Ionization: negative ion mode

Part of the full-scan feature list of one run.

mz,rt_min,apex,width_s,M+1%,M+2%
259.025,0.87,9.8e1,8,-,-
165.040,0.87,7.3e1,5,-,-
107.994,0.87,6.8e1,4,-,-
603.007,0.88,1.1e2,5,-,-
513.117,0.90,7.5e1,3,-,-
135.030,0.90,8.0e1,3,-,-
368.831,0.90,7.5e1,4,-,-
738.929,0.90,6.7e1,3,-,-
316.741,0.91,2.9e2,3,-,-
261.073,0.91,5.6e1,4,-,-
700.979,0.91,5.0e1,5,-,-
565.048,0.92,4.5e2,14,21,-
318.744,0.92,1.3e2,4,-,-
232.891,0.93,2.6e2,5,-,-
425.086,0.93,1.5e2,3,-,-
606.072,0.93,1.3e2,6,-,-
262.060,0.93,1.3e2,3,-,-
298.871,0.93,5.3e1,5,-,-
404.103,0.94,1.5e3,2,18,-
917.130,0.94,3.5e2,3,-,-
1503.392,0.94,3.3e2,2,-,-
540.046,0.94,3.1e2,4,-,-
441.086,0.94,2.7e2,2,-,-
1297.201,0.94,1.8e2,2,54,-
197.920,0.94,1.8e2,5,-,-
425.077,0.94,1.3e2,3,-,-
267.073,0.94,1.1e2,4,-,-
505.059,0.94,7.8e1,2,-,-
263.894,0.94,5.7e1,4,-,-
135.923,0.94,5.5e1,4,-,-
439.077,0.95,3.6e3,3,-,-
781.202,0.95,1.3e3,2,27,-
341.105,0.95,1.3e3,2,-,-
436.041,0.95,1.0e3,3,-,-
377.084,0.95,7.9e2,2,-,-
601.134,0.95,7.2e2,2,20,-
1161.268,0.95,7.1e2,2,47,-
175.024,0.95,6.6e2,3,-,-
440.089,0.95,5.7e2,3,-,-
566.157,0.95,5.2e2,3,-,-
422.028,0.95,5.0e2,3,-,-
819.151,0.95,4.5e2,3,37,-
683.225,0.95,4.4e2,2,-,-
337.078,0.95,3.8e2,4,-,-
379.086,0.95,2.9e2,2,-,-
342.115,0.95,2.4e2,3,23,-
209.066,0.95,2.3e2,2,-,-
943.250,0.95,2.1e2,2,-,-
189.005,0.95,2.1e2,2,-,-
179.055,0.95,1.9e2,4,-,-
531.124,0.95,1.7e2,2,-,-
1004.223,0.95,1.6e2,3,56,-
643.176,0.95,1.4e2,4,-,-
376.041,0.95,1.3e2,3,-,-
760.080,0.95,1.2e2,4,-,-
539.140,0.95,1.2e2,2,-,-
452.040,0.95,1.1e2,3,-,-
323.034,0.95,1.1e2,5,-,-
424.024,0.95,1.0e2,3,-,-
466.055,0.95,9.8e1,2,-,-
913.264,0.95,8.6e1,3,-,-
166.975,0.95,5.7e1,2,-,-
835.120,0.95,5.4e1,3,-,-
589.971,0.95,5.0e1,5,-,-
115.003,0.96,2.6e2,8,-,-
955.078,0.96,1.8e2,4,-,-
643.168,0.96,1.2e2,3,-,-
306.081,0.96,7.1e1,2,-,-
638.031,0.96,4.6e1,4,-,-
133.013,0.98,3.3e2,7,-,-
318.738,0.98,6.0e1,3,-,-
523.963,1.00,1.4e2,9,-,-
603.001,1.01,6.2e1,5,-,-
232.889,1.03,1.3e2,4,-,-
390.040,1.07,1.2e2,7,19,-
142.998,1.10,5.0e1,13,-,-
503.166,1.17,6.7e1,7,-,-
523.968,1.18,6.1e1,7,-,-
390.037,1.20,1.6e2,15,18,-
272.091,1.21,7.2e1,12,-,-
422.029,1.31,3.1e2,3,-,-
337.080,1.35,1.4e2,5,18,-
787.030,1.35,9.6e1,8,-,-
755.018,1.38,4.7e2,8,33,-
786.032,1.38,7.6e1,4,-,-
493.950,1.39,5.1e1,7,-,-
361.030,1.40,9.7e1,16,-,-
359.026,1.41,7.4e2,13,-,-
1025.149,1.42,6.7e1,5,94,-
703.069,1.43,1.6e2,9,-,-
718.033,1.45,8.5e1,10,-,-
457.965,1.45,8.0e1,9,-,-
733.079,1.45,5.6e1,9,-,-
1054.156,1.45,1.0e2,10,40,45
705.055,1.45,7.8e1,4,40,-
308.077,1.45,5.6e1,5,-,-
667.082,1.46,1.3e2,6,-,-
143.047,1.47,7.5e1,8,-,-
128.035,1.47,5.6e1,9,-,-
704.062,1.47,5.3e1,6,-,-
